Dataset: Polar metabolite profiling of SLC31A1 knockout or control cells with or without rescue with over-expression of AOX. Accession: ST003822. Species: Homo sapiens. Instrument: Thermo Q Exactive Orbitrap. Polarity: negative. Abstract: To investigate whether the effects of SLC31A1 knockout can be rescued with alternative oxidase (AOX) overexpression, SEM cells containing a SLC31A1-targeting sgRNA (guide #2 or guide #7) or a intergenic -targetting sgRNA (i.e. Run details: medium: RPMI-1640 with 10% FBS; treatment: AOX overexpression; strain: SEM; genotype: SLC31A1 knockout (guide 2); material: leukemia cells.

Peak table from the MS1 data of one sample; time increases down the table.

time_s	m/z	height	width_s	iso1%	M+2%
12	89.024	3.3e5	11	-	-
15	80.965	4.9e5	19	-	-
17	91.022	3.1e5	6	-	-
20	128.035	4.2e5	26	-	-
26	121.030	2.6e5	21	8	-
27	80.965	4.6e5	21	-	-
27	129.019	3.7e5	11	-	-
29	89.024	3.2e5	24	-	-
29	91.022	3.0e5	20	-	-
47	89.024	3.1e5	13	-	-
49	80.965	4.5e5	6	-	-
49	129.019	3.9e5	32	-	-
55	128.035	4.6e5	24	-	-
55	145.014	3.2e5	38	7	-
55	91.022	3.2e5	18	-	-
60	145.014	2.9e5	6	-	-
65	80.965	5.8e5	25	-	-
65	89.024	3.8e5	17	-	-
65	145.014	3.2e5	6	-	-
71	128.035	4.1e5	20	-	-
73	145.014	2.7e5	5	-	-
87	819.524	1.8e5	9	53	-
87	821.538	9.0e4	8	-	-
87	867.524	8.9e4	8	-	-
89	747.521	4.1e5	9	-	-
89	484.306	4.0e5	9	27	-
89	534.303	1.3e5	9	30	-
89	865.510	1.3e5	8	69	-
89	773.540	1.2e5	8	-	-
89	465.305	8.3e4	6	-	-
90	883.541	7.2e5	11	69	-
90	834.534	5.1e5	9	57	-
90	836.552	3.8e5	9	59	-
90	786.535	3.4e5	9	60	-
90	810.534	2.9e5	9	-	-
90	838.568	2.3e5	9	49	-
90	775.555	1.8e5	11	-	-
90	857.526	1.5e5	9	-	-
90	98.398	1.4e5	7	-	-
90	911.570	1.3e5	9	54	-
90	463.265	8.9e4	10	46	-
91	325.185	9.5e5	10	26	-
91	626.274	2.7e5	10	-	-
91	393.770	1.4e5	8	46	-
92	654.305	1.5e6	9	31	7
92	311.169	1.3e6	9	19	-
92	284.260	8.7e5	9	21	-
92	312.291	7.1e5	10	22	-
92	297.154	6.2e5	9	18	-
92	861.557	4.2e5	7	38	-
92	748.534	4.2e5	13	53	-
92	760.519	3.6e5	9	33	-
92	339.201	2.9e5	9	-	-
92	812.549	2.7e5	9	-	-
92	863.572	2.6e5	9	47	-
92	328.286	2.2e5	6	-	-
92	434.310	1.4e5	12	-	-
92	774.546	1.3e5	18	-	-
92	154.994	1.2e5	12	-	-
92	265.148	1.1e5	5	-	-
92	456.274	1.0e5	6	-	-
92	814.561	9.2e4	7	-	-
92	288.016	8.7e4	9	-	-
92	268.983	8.7e4	4	-	-
92	106.995	8.4e4	7	-	-
92	303.233	8.2e4	3	-	-
93	423.057	6.3e5	21	-	-
93	269.249	1.4e5	9	-	-
93	766.547	7.6e5	28	53	21
93	764.529	4.8e5	12	-	-
93	892.578	1.7e5	13	-	-
93	746.516	1.5e5	10	-	-
93	248.080	1.0e5	8	-	-
93	154.963	8.0e4	9	-	-
94	447.136	3.6e5	7	25	-
94	305.019	2.7e5	9	-	-
94	290.991	1.6e5	9	-	-
94	282.280	1.6e5	9	-	-
94	289.980	9.4e4	8	-	-
94	536.504	8.6e4	9	-	-
94	697.296	8.4e4	7	-	-
94	364.987	1.6e6	9	18	13
94	454.969	1.6e6	9	17	17
94	347.035	1.5e6	9	15	5
94	265.029	1.1e6	9	13	-
94	276.988	8.8e5	9	16	-
94	275.979	7.7e5	9	-	-
94	722.517	5.6e5	10	38	-
94	750.551	5.6e5	45	55	-
94	420.034	4.9e5	7	17	-
94	281.249	4.4e5	9	17	-
94	151.981	3.4e5	9	-	-
94	822.583	3.4e5	31	-	-
94	485.992	2.6e5	10	-	-
94	122.991	2.5e5	12	-	-
94	185.969	2.4e5	12	-	-
94	105.751	2.2e5	10	-	-
94	506.979	2.1e5	8	-	-
94	94.753	2.1e5	12	-	-
94	337.013	2.0e5	6	-	-
94	318.999	1.7e5	7	-	-
94	426.987	1.6e5	6	38	-
94	388.061	1.6e5	8	-	-
94	743.546	1.6e5	33	-	-
94	239.129	1.6e5	6	-	-
94	896.608	1.5e5	16	-	-
94	241.217	1.4e5	6	-	-
94	334.001	1.4e5	11	-	-
94	316.011	1.4e5	6	-	-
94	150.015	1.3e5	6	-	-
94	776.562	1.2e5	43	-	-
94	289.024	1.1e5	7	-	-
94	253.217	1.1e5	10	-	-
94	298.943	9.6e4	12	-	-
94	239.140	8.9e4	11	-	-
94	373.991	8.5e4	9	-	-
94	94.113	8.4e4	6	-	-
96	408.981	8.9e5	8	20	18
96	224.002	4.1e5	9	-	-
96	391.025	4.0e5	9	22	-
96	423.224	1.8e5	5	-	-
96	792.545	9.6e5	21	48	-
96	180.013	7.8e5	10	-	-
96	260.993	6.0e5	9	-	-
96	259.984	5.8e5	7	-	-
96	818.560	5.8e5	24	59	-
96	798.254	4.6e5	7	51	-
96	123.999	4.6e5	27	-	-
96	868.578	4.6e5	18	52	-
96	212.002	4.2e5	24	-	-
96	168.966	3.3e5	9	-	-
96	227.202	3.3e5	12	-	-
96	179.017	2.4e5	7	-	-
96	894.591	2.2e5	16	60	-
96	205.160	2.2e5	27	-	-
96	210.041	2.0e5	24	-	-
96	382.999	2.0e5	10	-	-
96	257.990	1.9e5	9	-	-
96	765.533	1.9e5	16	-	-
96	154.996	1.9e5	7	-	-
96	866.562	1.8e5	10	-	-
96	422.761	1.7e5	6	-	-
96	363.978	1.7e5	7	-	-
96	738.511	1.4e5	4	-	-
96	213.186	1.2e5	24	-	-
96	230.995	8.8e4	11	-	-
96	182.028	8.7e4	9	-	-
96	225.010	8.6e4	11	-	-
96	269.212	7.9e4	3	-	-
96	306.026	7.6e4	6	-	-
97	274.003	1.9e5	7	-	-
97	698.563	1.3e5	8	-	-
97	341.061	1.1e5	9	-	-
97	293.176	1.6e6	11	21	-
97	846.594	1.1e6	31	56	-
97	309.171	7.4e5	10	20	-
97	842.562	3.3e5	15	75	-
97	844.578	2.8e5	22	50	-
97	239.060	1.7e5	14	-	-
97	778.567	1.6e5	21	-	-
97	351.005	1.3e5	9	-	-
97	269.140	1.1e5	22	-	-
97	854.599	9.7e4	25	-	-
97	168.984	8.8e4	15	-	-
97	336.328	8.0e4	9	-	-
97	416.948	7.9e4	13	-	-
99	233.155	9.4e4	25	-	-
99	870.593	4.6e5	25	56	-
99	223.029	1.7e5	18	-	-
99	828.580	1.5e5	12	-	-
99	297.048	1.2e5	13	-	-
99	271.228	8.2e4	6	-	-
100	820.576	1.6e6	37	-	-
100	112.988	1.4e5	13	-	-
100	223.134	7.8e4	6	-	-
102	138.002	5.3e5	4	-	-
102	258.008	1.4e5	7	-	-
102	87.045	8.9e4	49	-	-
102	765.575	8.6e4	21	-	-
103	821.579	7.5e5	31	-	-
103	763.567	5.9e5	25	-	-
103	794.555	2.1e5	28	43	-
103	860.617	1.5e5	21	64	-
103	498.289	1.0e5	23	36	-
103	348.057	8.0e4	7	-	-
103	213.150	7.6e4	7	-	-
104	299.116	9.1e4	23	-	-
104	379.211	8.3e4	4	-	-
104	423.235	8.2e4	6	-	-
105	124.023	1.8e5	25	-	-
105	806.561	1.1e5	12	-	-
105	480.310	9.8e4	9	-	-
105	145.051	7.6e4	9	-	-
106	96.009	7.7e4	18	-	-
108	333.092	6.5e5	22	-	-
108	584.359	1.7e5	9	29	-
108	226.029	1.1e5	12	-	-
108	804.582	9.3e4	27	-	-
108	616.476	8.1e4	10	-	-
109	764.570	3.0e5	21	-	-
